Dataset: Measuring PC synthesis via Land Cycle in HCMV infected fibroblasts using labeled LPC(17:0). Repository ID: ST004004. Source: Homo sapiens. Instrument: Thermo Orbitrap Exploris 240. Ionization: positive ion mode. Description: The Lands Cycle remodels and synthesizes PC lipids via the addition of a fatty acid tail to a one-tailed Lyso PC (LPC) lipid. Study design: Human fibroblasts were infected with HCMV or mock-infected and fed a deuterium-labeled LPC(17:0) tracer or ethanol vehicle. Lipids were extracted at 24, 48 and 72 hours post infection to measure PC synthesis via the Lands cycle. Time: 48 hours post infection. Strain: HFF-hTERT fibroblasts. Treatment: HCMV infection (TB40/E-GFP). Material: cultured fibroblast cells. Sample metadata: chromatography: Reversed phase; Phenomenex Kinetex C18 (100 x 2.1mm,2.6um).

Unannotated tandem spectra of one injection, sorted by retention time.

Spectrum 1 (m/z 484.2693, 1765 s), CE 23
# mz	Int.
75.8894	0.512
91.9436	0.489
102.8600	0.558
110.1150	0.520
118.9303	0.542
164.0738	0.645
202.0659	0.786
202.0889	1.000
414.0161	0.585
467.0637	0.694

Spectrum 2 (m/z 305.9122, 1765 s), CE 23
# mz	Int.
130.1031	0.945
153.8047	0.970
248.1911	1.000

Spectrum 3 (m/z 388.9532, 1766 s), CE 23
# mz	Int.
57.0273	0.700
65.8864	0.586
110.9335	0.596
134.9500	0.750
142.0687	0.587
153.1597	0.598
202.0656	1.000
288.1943	0.619
319.1552	0.574
321.7284	0.638
324.7047	0.631
329.3818	0.690

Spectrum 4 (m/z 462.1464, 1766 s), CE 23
# mz	Int.
52.0225	0.917
66.1018	0.857
81.7213	1.000
143.7902	0.820
149.2482	0.903
192.7455	0.834
281.3713	0.952
286.6152	0.824
406.5392	0.826

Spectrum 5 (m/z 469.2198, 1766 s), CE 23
# mz	Int.
116.1374	0.258
298.0685	0.302
378.8253	0.320
398.8971	0.260
469.2191	1.000

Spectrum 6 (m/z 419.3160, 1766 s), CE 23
# mz	Int.
55.6617	1.000
58.1556	0.825
66.7419	0.887
67.6493	0.821
69.6135	0.789
70.8158	0.864
75.4744	0.859
83.0654	0.989
90.8822	0.802
123.5909	0.940
131.6892	0.938
317.5954	0.881

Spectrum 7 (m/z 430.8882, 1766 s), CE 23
# mz	Int.
76.0503	0.498
167.9924	0.524
360.0281	0.796
361.0264	1.000

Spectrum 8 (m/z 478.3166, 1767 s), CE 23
# mz	Int.
114.1462	0.973
190.9636	0.910
191.8548	1.000
290.0784	0.987

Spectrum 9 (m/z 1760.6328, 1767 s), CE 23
# mz	Int.
176.0420	0.699
237.0367	0.702
884.6589	0.785
974.0502	0.878
1747.1818	0.971
1747.8867	1.000

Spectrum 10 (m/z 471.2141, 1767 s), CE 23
# mz	Int.
78.8887	0.231
82.0700	0.269
175.8188	0.229
193.0189	0.225
222.2100	0.243
471.2140	1.000

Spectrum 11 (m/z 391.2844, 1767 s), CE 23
# mz	Int.
91.9003	0.873
113.9893	0.904
205.7549	0.826
206.1977	1.000
338.7287	0.868
355.7575	0.923

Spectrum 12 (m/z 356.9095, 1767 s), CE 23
# mz	Int.
61.0176	0.609
93.1275	0.716
137.8293	0.665
202.0658	1.000
235.0389	0.644
267.1262	0.715
321.2054	0.734

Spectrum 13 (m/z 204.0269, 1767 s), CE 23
# mz	Int.
46.0029	0.135
49.0428	0.134
134.8437	0.123
141.1431	0.124
190.9240	0.130
204.0269	1.000

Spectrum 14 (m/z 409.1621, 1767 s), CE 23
# mz	Int.
69.9952	0.349
83.1189	0.327
87.9126	0.344
105.9817	0.371
202.9334	0.416
274.7961	0.349
409.1620	1.000

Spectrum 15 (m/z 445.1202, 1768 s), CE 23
# mz	Int.
54.1921	0.757
55.4014	0.770
73.0259	1.000
100.2057	0.858
109.6526	0.879
119.5241	0.886
134.1834	0.834
168.9811	0.813
438.6972	0.839

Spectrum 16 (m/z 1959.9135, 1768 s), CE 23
# mz	Int.
595.3187	1.000
597.4088	0.794
721.5361	0.852
755.0042	0.892
793.7750	0.810
849.8885	0.791
1192.7682	0.737
1606.4744	0.870
1756.6399	0.809
1868.5685	0.938

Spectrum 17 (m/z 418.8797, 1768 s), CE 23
# mz	Int.
57.3989	0.801
58.4290	0.759
58.7712	0.882
77.0582	0.809
82.7384	0.809
83.3893	0.771
84.1761	0.856
117.3761	0.730
129.6068	0.756
147.6863	0.757
162.3406	0.833
179.9045	1.000
209.1928	0.903
375.6394	0.815

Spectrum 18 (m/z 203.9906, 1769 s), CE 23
# mz	Int.
52.9156	0.153
88.9782	0.186
129.1251	0.144
178.0285	0.155
203.9907	1.000

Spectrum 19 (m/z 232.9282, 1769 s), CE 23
# mz	Int.
54.9430	0.409
83.8876	0.494
88.9781	1.000
96.0101	0.419
131.8937	0.493
142.1628	0.483
202.0464	0.435
202.1049	0.424

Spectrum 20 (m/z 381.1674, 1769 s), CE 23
# mz	Int.
203.0854	0.259
203.0966	0.062
229.9716	0.055
381.1678	1.000

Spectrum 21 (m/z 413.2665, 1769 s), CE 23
# mz	Int.
57.7805	0.150
71.8679	0.177
81.5221	0.143
124.1368	0.179
136.6500	0.148
155.5055	0.153
261.5630	0.153
413.2663	1.000

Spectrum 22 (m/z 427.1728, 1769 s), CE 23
# mz	Int.
84.0831	0.203
87.9512	0.169
139.0328	0.175
190.2002	0.187
373.6882	0.204
420.0922	0.178
427.1725	1.000

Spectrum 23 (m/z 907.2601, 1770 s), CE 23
# mz	Int.
162.8223	0.851
173.1120	0.746
225.0439	0.732
429.0879	0.874
430.0895	1.000
570.0824	0.752
620.4678	0.746
793.3221	0.832

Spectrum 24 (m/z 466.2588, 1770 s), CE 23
# mz	Int.
59.9958	0.522
87.8622	0.484
202.0889	1.000
304.1317	0.485
423.8635	0.543
452.7336	0.564

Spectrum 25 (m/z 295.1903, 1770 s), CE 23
# mz	Int.
89.4767	0.807
102.1591	0.817
120.4799	0.918
145.0757	0.872
156.3095	0.881
238.4812	0.780
265.7979	1.000
291.6332	0.924

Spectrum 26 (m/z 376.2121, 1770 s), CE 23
# mz	Int.
51.0570	0.805
77.0238	1.000
201.9939	0.894
266.9479	0.860

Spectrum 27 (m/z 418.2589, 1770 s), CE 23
# mz	Int.
53.9524	0.990
65.9796	0.986
73.0471	0.963
123.9776	0.920
164.1462	1.000
356.2573	0.945

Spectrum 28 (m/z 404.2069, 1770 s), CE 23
# mz	Int.
66.2277	0.935
71.5189	0.861
141.4893	0.910
180.9363	0.878
194.3288	0.938
323.7153	0.989
356.4312	1.000

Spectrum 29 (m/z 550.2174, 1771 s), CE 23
# mz	Int.
62.9993	0.684
87.9820	0.664
202.0657	1.000
215.0166	0.738
226.7720	0.854
230.9846	0.707
268.8689	0.646
526.5593	0.711
537.1524	0.731

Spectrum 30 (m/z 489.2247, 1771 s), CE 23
# mz	Int.
56.9590	0.060
63.9451	0.076
107.0590	0.074
107.9426	0.069
165.2003	0.069
203.2618	0.068
236.1813	0.071
418.9977	0.099
489.2253	1.000
